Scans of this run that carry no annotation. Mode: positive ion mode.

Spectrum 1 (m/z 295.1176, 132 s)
63.9073 = 18
69.0342 = 11
95.0496 = 24
109.0652 = 18
119.0859 = 7
121.0649 = 7
123.0442 = 100
125.0598 = 9
133.1010 = 7
135.0441 = 7
135.0805 = 8
137.0598 = 30
139.0755 = 10
145.0648 = 17
147.1169 = 8
149.0960 = 8
157.1012 = 14
159.1168 = 12
161.0960 = 12
165.0906 = 20
175.1117 = 24
177.0911 = 14
185.0960 = 23
187.1116 = 18
189.0909 = 8
203.1067 = 25
213.0899 = 10
231.1015 = 18

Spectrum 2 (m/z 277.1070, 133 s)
79.0547 = 19
95.0494 = 44
97.0651 = 39
105.0702 = 21
109.0650 = 22
114.0917 = 19
121.0648 = 17
123.0442 = 39
131.0855 = 19
133.0647 = 64
135.0440 = 29
137.0597 = 34
145.0644 = 19
147.0803 = 17
147.1168 = 18
151.0388 = 100
157.1012 = 39
159.0802 = 22
159.1166 = 18
161.0957 = 26
175.1115 = 41
177.0907 = 18
185.0959 = 46
187.1116 = 81
203.1067 = 44
213.0908 = 39
231.1016 = 57
277.1068 = 99

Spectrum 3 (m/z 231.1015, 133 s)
105.0702 = 6
117.0698 = 5
119.0855 = 5
121.0649 = 5
131.0854 = 6
133.1008 = 5
142.0778 = 10
143.0860 = 7
145.0647 = 34
145.1010 = 5
147.0803 = 7
147.1166 = 6
157.1010 = 32
159.0808 = 6
159.1165 = 9
161.0957 = 10
169.1013 = 5
171.0803 = 6
172.0881 = 7
173.0596 = 12
175.1115 = 20
185.0959 = 100
186.0999 = 14
187.1116 = 26
189.0908 = 9
203.1066 = 19
213.0909 = 23
231.1014 = 58

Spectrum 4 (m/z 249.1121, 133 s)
69.0341 = 20
81.0704 = 16
95.0495 = 27
97.0651 = 17
105.0702 = 28
109.0652 = 30
119.0859 = 27
121.0649 = 16
131.0855 = 32
133.1012 = 22
135.0441 = 53
137.0596 = 21
145.0647 = 22
147.1169 = 19
157.1013 = 47
159.0803 = 34
159.1166 = 20
161.0961 = 41
171.0805 = 16
175.0390 = 16
175.1114 = 50
185.0959 = 53
187.0753 = 24
187.1117 = 27
189.0907 = 34
203.1066 = 65
231.1012 = 46
249.1119 = 100

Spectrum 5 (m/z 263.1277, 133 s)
95.0495 = 9
97.0650 = 16
99.0808 = 9
111.0806 = 34
123.0441 = 14
125.0601 = 12
131.0856 = 13
137.0959 = 11
143.0853 = 9
145.0646 = 13
151.0389 = 51
157.1010 = 35
159.0805 = 19
159.1166 = 23
161.0959 = 24
163.0388 = 8
175.1117 = 20
185.0960 = 40
186.1013 = 8
187.1118 = 22
203.1063 = 33
205.0853 = 14
213.0910 = 8
217.1222 = 21
231.1013 = 34
232.1078 = 10
245.1174 = 11
263.1275 = 100

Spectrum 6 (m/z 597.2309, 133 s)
175.0365 = 100
204.0752 = 17
217.0834 = 15
219.0627 = 24
287.0553 = 4
385.1255 = 52
399.1407 = 57
597.2289 = 61

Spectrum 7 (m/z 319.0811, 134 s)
123.0441 = 16
147.0440 = 24
165.0546 = 8
167.0338 = 100
168.0371 = 6

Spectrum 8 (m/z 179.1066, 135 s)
61.0114 = 2
91.0545 = 4
93.0702 = 12
95.0494 = 2
105.0701 = 8
107.0857 = 29
108.0891 = 2
109.1014 = 3
113.9637 = 2
119.0856 = 5
121.0649 = 5
123.1169 = 3
133.1011 = 50
134.1044 = 3
134.9560 = 6
135.1167 = 4
137.0596 = 4
137.0959 = 2
150.9509 = 4
151.1117 = 3
157.0107 = 2
161.0959 = 25
174.9846 = 3
179.1065 = 100

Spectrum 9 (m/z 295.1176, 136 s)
69.0341 = 11
95.0496 = 21
97.0649 = 9
105.0699 = 11
109.0649 = 15
119.0858 = 9
123.0442 = 100
124.0476 = 7
125.0597 = 9
133.1012 = 7
135.0804 = 10
137.0597 = 30
139.0752 = 9
145.0649 = 16
147.1167 = 9
149.0966 = 8
157.1011 = 16
159.1163 = 12
161.0959 = 18
165.0910 = 27
175.1118 = 25
177.0908 = 14
185.0960 = 25
187.1118 = 15
189.0906 = 9
203.1071 = 26
213.0904 = 11
231.1013 = 16

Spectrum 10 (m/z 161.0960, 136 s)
91.0546 = 10
105.0702 = 43
119.0857 = 7
131.0856 = 5
133.1012 = 100
134.1044 = 7
143.0853 = 4
161.0960 = 44

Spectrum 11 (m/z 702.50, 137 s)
701.4936 = 100
702.4967 = 90

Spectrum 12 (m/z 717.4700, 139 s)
114.0914 = 8
209.1655 = 2
228.1604 = 3
315.0498 = 31
316.0542 = 6
322.2485 = 2
717.4677 = 100

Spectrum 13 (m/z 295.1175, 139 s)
64.0353 = 25
64.0390 = 8
69.0339 = 9
81.0703 = 8
95.0496 = 22
97.0650 = 10
105.0699 = 10
109.0650 = 14
121.0650 = 9
123.0441 = 100
137.0596 = 32
139.0750 = 15
145.0648 = 19
147.0805 = 9
147.1169 = 11
149.0959 = 10
157.1009 = 16
159.1167 = 6
161.0955 = 12
165.0907 = 23
175.1120 = 29
177.0904 = 18
185.0959 = 23
187.1115 = 16
203.1068 = 25
213.0907 = 12
231.1014 = 19
234.9871 = 8

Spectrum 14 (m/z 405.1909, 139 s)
107.0494 = 7
114.0915 = 7
131.0492 = 7
133.0649 = 5
161.0596 = 10
163.0753 = 13
167.0702 = 100
168.0735 = 7
181.0857 = 5
193.0859 = 15

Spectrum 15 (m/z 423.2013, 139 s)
107.0494 = 8
131.0490 = 7
133.0651 = 4
137.0594 = 5
161.0596 = 8
163.0752 = 11
167.0702 = 100
168.0764 = 14
181.0860 = 5
193.0858 = 12
219.1018 = 4

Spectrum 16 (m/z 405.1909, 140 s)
107.0494 = 8
114.0915 = 7
131.0492 = 8
133.0649 = 5
161.0596 = 10
163.0753 = 12
167.0701 = 100
168.0735 = 18
181.0858 = 5
193.0858 = 15

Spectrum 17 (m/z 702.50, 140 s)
63.9327 = 1
63.9362 = 3
702.4962 = 100

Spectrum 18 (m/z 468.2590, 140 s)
114.0915 = 51
137.0596 = 5
161.0594 = 6
163.0750 = 15
167.0702 = 100
168.0756 = 7
193.0857 = 21
228.1592 = 7

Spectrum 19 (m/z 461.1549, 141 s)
114.0915 = 29
209.1650 = 5
219.0625 = 13
234.0860 = 100
235.0903 = 11

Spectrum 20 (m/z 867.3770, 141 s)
189.0520 = 27
190.0573 = 7
234.0865 = 6
429.1509 = 6
445.1827 = 100
446.1865 = 14

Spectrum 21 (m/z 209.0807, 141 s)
55.0185 = 27
75.0447 = 9
79.0548 = 21
81.0704 = 90
83.0858 = 7
91.0546 = 17
93.0338 = 32
93.0703 = 17
95.0495 = 10
97.0651 = 10
103.0545 = 13
106.0416 = 51
121.0649 = 74
125.0597 = 23
131.0492 = 8
134.0361 = 11
145.0286 = 12
145.0681 = 58
149.0596 = 100
150.0628 = 8
153.0547 = 9
153.0909 = 15
177.0544 = 33
181.0859 = 18
185.9274 = 8
191.0704 = 11
203.9382 = 29
209.0818 = 11

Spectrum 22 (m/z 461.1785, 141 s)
114.0915 = 15
219.0625 = 11
234.0860 = 100
235.0898 = 9
461.1777 = 6

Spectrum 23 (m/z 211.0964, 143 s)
105.0700 = 8
123.0441 = 25
133.0648 = 9
150.0678 = 5
151.0752 = 21
165.0910 = 7
167.0701 = 6
179.0701 = 100
180.0734 = 9
193.0857 = 7
211.0963 = 5

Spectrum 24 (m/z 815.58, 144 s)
64.0549 = 1
64.0586 = 6
815.5805 = 100

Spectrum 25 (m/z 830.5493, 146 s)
96.0812 = 1
114.0915 = 10
209.1647 = 3
226.1908 = 1
228.1588 = 5
315.0497 = 21
316.0534 = 4
322.2487 = 3
341.2437 = 1
435.3328 = 1
830.5507 = 100

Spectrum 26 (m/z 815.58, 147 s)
62.0872 = 1
64.0599 = 6
64.0636 = 2
135.1602 = 1
163.8579 = 1
201.2076 = 1
309.1199 = 1
391.3236 = 1
530.0565 = 1
815.5801 = 100

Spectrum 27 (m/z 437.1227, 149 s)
114.0915 = 4
121.0285 = 9
123.0441 = 15
147.0440 = 11
191.0337 = 100
192.0371 = 7
203.0521 = 19
221.0440 = 4
243.0649 = 5
257.1509 = 9

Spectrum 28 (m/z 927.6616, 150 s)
927.6615 = 100

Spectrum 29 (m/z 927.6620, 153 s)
927.6610 = 100

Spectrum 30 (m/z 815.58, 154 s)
232.8690 = 1
242.7460 = 1
270.3180 = 1
280.1087 = 1
405.8139 = 1
815.5803 = 100

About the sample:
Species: Euphorbiaceae
Acquired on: Q-Exactive Plus
Preparation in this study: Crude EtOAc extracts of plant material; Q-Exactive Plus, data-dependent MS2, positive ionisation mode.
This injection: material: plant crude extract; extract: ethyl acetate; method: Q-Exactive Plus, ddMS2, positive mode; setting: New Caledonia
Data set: New Caledonian Euphorbiaceae part1
